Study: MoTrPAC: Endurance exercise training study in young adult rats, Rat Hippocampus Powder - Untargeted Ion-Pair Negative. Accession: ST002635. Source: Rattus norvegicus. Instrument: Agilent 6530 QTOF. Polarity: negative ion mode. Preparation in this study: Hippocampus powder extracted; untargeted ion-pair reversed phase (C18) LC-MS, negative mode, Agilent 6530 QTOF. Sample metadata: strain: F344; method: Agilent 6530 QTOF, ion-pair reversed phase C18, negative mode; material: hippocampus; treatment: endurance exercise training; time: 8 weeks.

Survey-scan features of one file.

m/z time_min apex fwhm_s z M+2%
560.993 5.25 1.3e3 12 - -
529.925 5.25 1.3e3 29 - -
1155.975 5.27 4.2e3 4 - -
891.114 5.27 4.1e3 7 1 -
1062.013 5.27 3.7e3 6 - -
201.957 5.27 2.2e3 8 - -
1157.979 5.27 2.0e3 3 - -
1128.970 5.27 1.9e3 4 - -
543.021 5.27 1.7e3 14 - -
913.094 5.27 1.5e3 11 - -
944.026 5.27 1.1e3 8 - -
566.961 5.27 1.1e3 15 - -
580.975 5.27 1.1e3 8 - -
544.980 5.29 3.1e3 13 1 18
118.925 5.29 1.5e3 7 - -
557.988 5.29 1.5e3 9 - -
558.990 5.29 1.3e3 18 - -
579.967 5.29 1.2e3 10 - -
132.924 5.29 1.2e3 17 - -
504.937 5.29 1.1e3 14 - -
365.920 5.32 1.1e3 25 - -
625.023 5.32 1.0e3 10 - -
159.940 5.34 1.4e3 10 - -
779.118 5.35 1.5e3 6 - -
333.060 5.39 3.7e3 7 - -
241.012 5.44 1.6e3 9 - -
291.988 5.45 1.4e3 9 - -
135.030 5.47 2.4e3 14 - -
210.046 5.47 1.1e3 10 - -
595.936 5.54 2.1e3 5 - -
449.974 5.54 2.0e3 5 - -
417.948 5.55 2.9e3 10 1 -
447.960 5.55 2.8e3 4 - -
517.977 5.55 2.3e3 6 - -
469.036 5.55 2.3e3 6 - -
569.065 5.55 2.0e3 5 - -
599.995 5.55 1.8e3 4 - -
384.975 5.55 1.3e3 6 - -
465.066 5.57 3.9e3 6 - -
499.966 5.57 2.1e3 6 - -
483.077 5.57 1.0e3 4 - -
267.072 5.57 1.0e3 5 - -
449.071 5.59 4.4e3 6 - -
347.026 5.59 3.6e3 7 - -
696.970 5.59 1.2e3 7 1 -
728.916 5.59 1.2e3 7 - -
142.999 5.60 4.1e3 9 - -
596.943 5.60 3.5e3 13 1 -
628.883 5.60 2.7e3 8 - -
471.052 5.60 2.1e3 5 - -
365.037 5.60 1.9e3 8 - -
447.018 5.60 1.8e3 4 - -
89.025 5.60 1.3e3 5 - -
117.020 5.62 1.9e3 5 - -
444.090 5.62 1.3e3 6 - -
826.905 5.62 1.1e3 11 - -
189.004 5.64 2.9e3 11 - -
399.939 5.64 1.6e3 11 - -
808.943 5.64 1.3e3 6 1 -
794.960 5.64 1.2e3 15 - -
238.995 5.64 1.2e3 11 - -
575.969 5.64 1.2e3 7 - -
304.080 5.64 1.1e3 9 - -
796.974 5.64 1.1e3 7 - -
632.912 5.65 2.5e3 8 1 -
630.902 5.65 1.8e3 9 1 -
403.968 5.65 1.8e3 10 - -
828.916 5.65 1.2e3 14 - -
563.020 5.65 1.0e3 14 - -
112.988 5.67 2.6e3 9 - -
401.954 5.67 1.9e3 11 - -
830.927 5.67 1.7e3 12 1 -
895.982 5.67 1.6e3 8 1 -
511.027 5.69 4.7e3 10 1 -
129.020 5.69 4.1e3 18 - -
99.010 5.69 2.2e3 9 - -
57.036 5.69 1.4e3 8 - -
721.970 5.69 1.3e3 10 - -
111.009 5.69 1.2e3 7 - -
380.030 5.70 4.8e3 10 1 17
351.057 5.70 2.7e3 12 - -
647.138 5.70 2.0e3 9 - -
373.039 5.70 1.9e3 11 - -
690.023 5.70 1.6e3 9 1 -
699.043 5.70 1.1e3 10 - -
115.004 5.72 2.4e3 10 - -
723.976 5.72 1.8e3 10 1 29
565.036 5.72 1.4e3 13 - -
462.032 5.72 1.2e3 11 - -
815.041 5.72 1.0e3 6 - -
738.201 5.74 2.5e3 7 1 -
422.927 5.74 1.8e3 17 - -
645.121 5.74 1.8e3 9 - -
1109.308 5.74 1.2e3 5 1 -
516.009 5.75 1.3e3 10 - -
174.016 5.75 1.1e3 17 - -
196.028 5.85 3.2e3 7 - -
385.063 5.85 2.3e3 7 - -
367.052 5.85 2.2e3 8 - -
147.030 5.87 4.5e3 7 - -
1023.978 5.87 4.0e3 9 1 -
522.107 5.87 2.7e3 4 - -
505.134 5.87 2.5e3 4 - -
484.132 5.87 2.4e3 4 - -
535.027 5.87 2.2e3 4 - -
59.014 5.89 2.0e3 7 - -
576.131 5.89 2.0e3 3 - -
87.009 5.90 3.5e3 8 - -
429.058 5.90 2.3e3 5 - -
1135.334 5.90 2.1e3 7 1 32
437.070 5.90 1.0e3 4 - -
504.051 5.92 3.8e3 4 - -
401.056 5.92 2.5e3 9 1 -
624.011 5.92 2.4e3 4 1 -
462.977 5.92 1.3e3 3 - -
296.007 5.92 1.1e3 4 - -
564.779 5.92 1.1e3 5 - -
444.818 5.94 3.0e3 4 - -
820.966 5.94 2.5e3 6 - -
602.030 5.94 2.1e3 4 - -
343.020 5.94 1.7e3 4 - -
1017.969 5.94 1.7e3 6 - -
635.770 5.94 1.4e3 7 - -
346.842 5.94 1.4e3 3 - -
778.018 5.94 1.3e3 5 - -
759.723 5.94 1.3e3 3 - -
918.940 5.94 1.1e3 4 - -
684.830 5.95 3.8e3 5 - -
541.788 5.95 3.7e3 4 - -
888.630 5.95 3.0e3 5 - -
512.835 5.95 2.5e3 5 - -
443.811 5.95 2.5e3 4 - -
790.653 5.95 1.7e3 5 - -
782.806 5.95 1.6e3 4 - -
708.791 5.95 1.4e3 6 - -
610.811 5.95 1.4e3 3 3 -
196.951 5.97 1.2e3 6 - -
722.778 5.97 1.1e3 6 - -
804.789 5.97 1.0e3 5 - -
618.162 5.98 4.2e3 5 1 -
716.138 5.98 2.6e3 6 - -
608.838 5.98 1.8e3 5 - -
216.929 5.98 1.7e3 10 - -
314.905 6.00 4.7e3 8 - -
510.859 6.00 3.5e3 7 - -
388.066 6.00 2.8e3 6 - -
800.002 6.00 2.1e3 14 - -
836.096 6.00 1.4e3 6 - -
590.093 6.00 1.0e3 6 - -
428.848 6.02 2.7e3 10 - -
956.679 6.02 1.3e3 9 - -
842.736 6.03 4.5e3 8 - -
646.783 6.03 3.0e3 10 - -
848.755 6.03 1.3e3 10 - -
858.702 6.05 1.2e3 12 - -
548.806 6.05 1.2e3 9 - -
728.794 6.07 2.3e3 8 - -
962.695 6.07 1.5e3 8 - -
434.864 6.08 1.9e3 11 - -
766.742 6.08 1.1e3 12 - -
750.777 6.10 2.1e3 9 - -
864.719 6.10 1.8e3 9 - -
652.800 6.12 1.9e3 8 - -
124.992 6.13 2.5e3 7 - -
456.011 6.15 1.2e3 15 - -
906.813 6.17 1.2e3 8 - -
574.934 6.18 2.5e3 7 - -
596.916 6.18 2.0e3 9 1 -
808.836 6.18 1.7e3 8 - -
688.878 6.18 1.4e3 7 - -
378.982 6.18 1.2e3 9 - -
792.870 6.18 1.2e3 9 - -
476.959 6.20 3.6e3 7 - -
694.894 6.20 2.5e3 7 - -
155.865 6.20 1.4e3 13 - -
590.901 6.20 1.0e3 6 - -
736.987 6.22 3.3e3 7 1 -
758.970 6.22 3.2e3 14 1 -
357.000 6.22 2.6e3 8 - -
976.905 6.22 2.5e3 5 - -
135.895 6.22 1.9e3 16 - -
752.953 6.22 1.6e3 14 - -
814.853 6.22 1.5e3 8 - -
878.929 6.22 1.5e3 7 - -
1068.864 6.22 1.3e3 6 - -
716.875 6.22 1.2e3 5 - -
856.947 6.23 3.4e3 8 1 -
779.082 6.23 3.2e3 5 1 -
921.022 6.23 2.8e3 13 1 -
1019.000 6.23 2.2e3 12 1 -
1138.957 6.23 1.8e3 12 - -
1181.052 6.23 1.7e3 12 1 -
970.888 6.23 1.6e3 8 - -
850.930 6.23 1.6e3 7 - -
1132.940 6.23 1.5e3 7 - -
1012.981 6.23 1.5e3 14 - -
640.013 6.23 1.4e3 7 - -
934.811 6.23 1.2e3 4 - -
1034.968 6.23 1.1e3 11 - -
132.901 6.23 1.1e3 18 - -
